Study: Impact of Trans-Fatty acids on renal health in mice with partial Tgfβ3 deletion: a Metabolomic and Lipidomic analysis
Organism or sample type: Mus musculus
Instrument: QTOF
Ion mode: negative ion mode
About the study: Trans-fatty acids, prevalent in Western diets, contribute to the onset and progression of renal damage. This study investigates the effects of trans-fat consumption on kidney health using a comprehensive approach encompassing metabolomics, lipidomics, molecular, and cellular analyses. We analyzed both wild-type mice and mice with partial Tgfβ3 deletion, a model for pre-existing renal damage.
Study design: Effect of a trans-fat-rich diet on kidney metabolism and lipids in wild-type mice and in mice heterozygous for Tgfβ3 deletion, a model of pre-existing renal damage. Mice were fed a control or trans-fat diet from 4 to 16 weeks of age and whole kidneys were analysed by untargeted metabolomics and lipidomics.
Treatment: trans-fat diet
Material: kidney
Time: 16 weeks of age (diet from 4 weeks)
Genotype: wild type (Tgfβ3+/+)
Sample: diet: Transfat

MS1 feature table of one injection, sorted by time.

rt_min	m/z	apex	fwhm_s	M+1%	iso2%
15.56	887.463	2.7e3	20	-	-
15.56	331.983	1.3e3	120	-	-
15.58	303.233	1.7e3	20	-	-
15.58	930.581	1.5e3	37	72	-
15.58	957.468	1.1e3	24	-	-
15.59	473.283	2.0e3	53	-	-
15.59	864.512	1.8e3	23	-	-
15.59	269.131	1.8e3	30	-	-
15.59	866.465	1.7e3	18	-	-
15.59	865.597	1.6e3	33	-	-
15.59	313.078	1.6e3	103	-	-
15.59	1024.443	1.1e3	35	-	-
15.59	930.506	1.1e3	20	-	-
15.61	981.459	3.3e3	20	81	44
15.61	953.475	2.2e3	18	69	-
15.61	943.487	2.0e3	17	64	-
15.61	964.480	1.9e3	16	63	38
15.61	902.440	1.8e3	13	67	54
15.61	880.517	1.5e3	20	61	-
15.61	225.006	1.3e3	119	-	-
15.61	925.510	1.3e3	15	-	-
15.61	1049.446	1.1e3	31	95	-
15.61	933.458	1.1e3	17	-	-
15.61	344.865	1.0e3	20	-	-
15.63	970.500	1.8e3	28	-	-
15.63	1025.452	1.8e3	23	77	46
15.63	1058.402	1.2e3	14	68	81
15.63	1097.385	1.2e3	17	-	-
15.63	876.509	1.1e3	18	-	-
15.64	910.458	3.1e3	37	-	-
15.64	955.454	2.9e3	41	-	-
15.64	900.507	2.5e3	30	53	-
15.64	980.936	2.4e3	252	-	-
15.64	297.047	1.7e3	112	-	-
15.64	928.513	1.7e3	16	-	-
15.64	1029.399	1.6e3	15	65	-
15.64	1047.438	1.5e3	26	-	-
15.66	914.528	2.6e3	14	50	-
15.66	929.506	1.9e3	14	-	-
15.66	988.693	1.6e3	14	-	-
15.68	948.507	1.3e3	18	-	-
15.68	978.447	1.2e3	36	-	-
15.68	941.474	1.2e3	37	-	-
15.68	920.475	1.1e3	22	-	-
15.69	1048.442	2.3e3	23	-	-
15.69	299.027	1.7e3	134	-	-
15.69	1023.441	1.3e3	50	-	-
15.69	867.467	1.1e3	12	-	-
15.71	736.529	2.0e3	22	-	-
15.71	909.457	1.8e3	31	-	-
15.71	971.508	1.4e3	23	-	-
15.71	431.977	1.2e3	152	-	-
15.73	442.973	1.1e3	109	-	-
15.73	746.383	1.1e3	24	-	-
15.74	813.538	2.5e3	38	-	-
15.76	166.994	1.1e3	43	-	-
15.78	770.563	2.9e3	54	-	-
15.78	902.599	1.1e3	32	-	-
15.78	895.946	1.0e3	44	-	-
15.79	761.576	2.8e3	13	-	-
15.79	976.521	2.1e3	43	-	-
15.79	979.526	1.2e3	34	-	-
15.79	777.473	1.1e3	13	-	-
15.81	796.398	1.6e3	28	-	-
15.81	1008.537	1.5e3	52	-	-
15.81	806.426	1.4e3	27	57	-
15.83	1032.537	1.1e3	31	-	-
15.83	164.895	1.1e3	37	-	-
15.84	827.628	2.9e3	47	64	-
15.86	966.563	1.8e3	49	-	-
15.86	1001.526	1.1e3	33	-	-
15.88	795.569	1.1e3	28	-	-
15.89	912.566	3.0e3	22	-	-
15.89	1014.709	1.8e3	12	54	-
15.89	1002.524	1.3e3	39	-	-
15.89	977.523	1.3e3	68	-	-
15.89	1044.508	1.0e3	33	-	-
15.91	788.535	2.7e3	27	-	-
15.91	1007.538	2.1e3	46	-	-
15.93	1031.536	1.5e3	42	-	-
15.93	950.152	1.2e3	132	-	-
15.94	809.610	3.4e3	43	-	-
15.94	636.557	1.8e3	14	-	-
15.94	735.475	1.3e3	10	-	-
15.94	990.563	1.3e3	33	80	-
15.94	820.563	1.2e3	46	-	-
15.94	850.568	1.0e3	44	-	-
15.96	1000.521	1.8e3	41	-	-
15.96	978.519	1.5e3	67	-	-
15.96	255.942	1.0e3	5	-	-
15.98	965.138	1.1e3	58	-	-
15.98	131.897	1.1e3	28	-	-
15.99	980.517	1.2e3	24	-	-
15.99	846.457	1.1e3	20	-	-
16.01	967.104	2.0e3	137	-	-
16.03	771.569	1.2e3	38	-	-
16.03	874.135	1.2e3	293	-	-
16.04	180.917	1.4e3	18	-	-
16.04	177.956	1.0e3	23	-	-
16.06	979.130	3.1e3	110	-	-
16.08	815.602	2.5e3	45	-	-
16.08	964.138	2.0e3	107	-	-
16.08	797.533	1.1e3	24	-	-
16.08	904.579	1.0e3	17	-	-
16.09	871.571	1.9e3	25	-	-
16.09	718.539	1.5e3	18	56	-
16.09	865.593	1.2e3	7	-	-
16.09	201.896	1.1e3	134	-	-
16.09	819.595	1.1e3	27	-	-
16.09	207.974	1.1e3	59	-	-
16.11	889.123	1.4e3	44	-	-
16.11	243.890	1.4e3	278	-	-
16.11	126.936	1.1e3	36	-	-
16.13	158.892	1.1e3	23	-	-
16.14	906.583	3.0e3	35	-	-
16.14	818.589	1.8e3	31	-	-
16.16	218.884	1.2e3	24	-	-
16.18	131.951	1.0e3	27	-	-
16.19	1042.670	1.7e3	16	62	-
16.21	1028.056	1.5e3	12	114	-
16.21	907.586	1.5e3	43	-	-
16.21	763.373	1.5e3	22	-	-
16.21	984.532	1.2e3	43	90	72
16.23	758.418	1.4e3	23	-	-
16.23	397.227	1.2e3	151	-	-
16.24	774.398	2.5e3	23	-	-
16.26	753.473	2.5e3	19	56	-
16.26	764.368	2.2e3	22	45	-
16.26	853.644	2.2e3	39	-	-
16.26	768.447	1.3e3	26	-	-
16.28	235.926	2.8e3	41	-	-
16.28	727.474	1.5e3	19	-	-
16.28	871.610	1.4e3	23	63	-
16.29	806.427	1.3e3	12	-	-
16.31	762.369	2.6e3	23	-	-
16.31	913.579	2.5e3	20	56	-
16.31	826.640	1.6e3	16	-	-
16.31	892.088	1.5e3	159	-	-
16.33	968.102	2.2e3	135	69	-
16.33	890.594	1.9e3	44	47	-
16.33	1152.761	1.3e3	9	-	-
16.34	773.401	2.4e3	23	-	-
16.34	775.400	1.1e3	16	-	-
16.38	921.476	1.9e3	19	82	-
16.38	988.462	1.3e3	16	-	-
16.38	911.542	1.2e3	9	-	-
16.38	142.897	1.2e3	35	-	-
16.39	919.468	2.7e3	17	-	-
16.39	894.083	1.2e3	126	-	-
16.41	910.517	2.0e3	21	-	-
16.41	980.129	1.8e3	109	-	-
16.41	938.504	1.2e3	19	-	-
16.43	860.541	2.0e3	15	-	-
16.43	1047.936	1.1e3	44	-	-
16.43	158.939	1.0e3	18	-	-
16.44	681.058	2.5e3	355	-	-
16.44	946.587	2.0e3	20	68	-
16.44	887.606	1.9e3	9	-	-
16.44	936.526	1.3e3	45	-	-
16.44	967.548	1.2e3	39	-	-
16.44	987.459	1.1e3	11	-	-
16.46	265.972	3.4e3	420	-	-
16.46	1175.775	3.1e3	13	79	32
16.46	937.475	1.3e3	24	91	-
16.46	327.184	1.2e3	87	-	-
16.48	166.866	1.8e3	311	-	-
16.48	296.992	1.1e3	41	-	-
16.49	780.559	3.2e3	25	49	30
16.49	859.591	1.7e3	53	-	-
16.51	970.100	1.2e3	101	-	-
16.53	662.573	2.6e3	11	-	-
16.53	924.590	1.6e3	34	-	-
16.53	938.523	1.1e3	8	-	-
16.54	846.666	2.5e3	11	51	-
16.54	1025.168	1.1e3	108	-	-
16.54	166.994	1.1e3	20	-	-
16.56	795.549	1.2e3	13	-	-
16.56	92.902	1.1e3	32	-	-
16.56	730.573	1.0e3	34	-	-
16.56	761.494	1.0e3	10	-	-
16.58	963.460	1.2e3	14	-	-
16.58	880.510	1.1e3	10	-	-
16.59	895.468	2.9e3	19	-	-
16.59	964.462	1.6e3	23	57	55
16.59	831.094	1.1e3	86	-	-
16.61	180.918	1.5e3	39	-	-
16.61	663.576	1.3e3	12	-	-
16.61	858.525	1.2e3	38	-	-
16.63	886.528	2.0e3	14	-	-
16.64	336.877	1.0e3	11	-	-
16.66	966.101	3.0e3	118	-	-
16.66	990.708	1.7e3	16	-	-
16.66	887.561	1.6e3	26	-	-
16.66	330.953	1.2e3	10	-	-
16.66	695.546	1.1e3	18	-	-
16.68	738.370	1.4e3	13	-	-
16.68	729.474	1.2e3	14	-	-
16.68	890.482	1.0e3	15	-	-
16.69	139.890	1.2e3	77	-	-
16.71	258.916	1.2e3	41	-	-
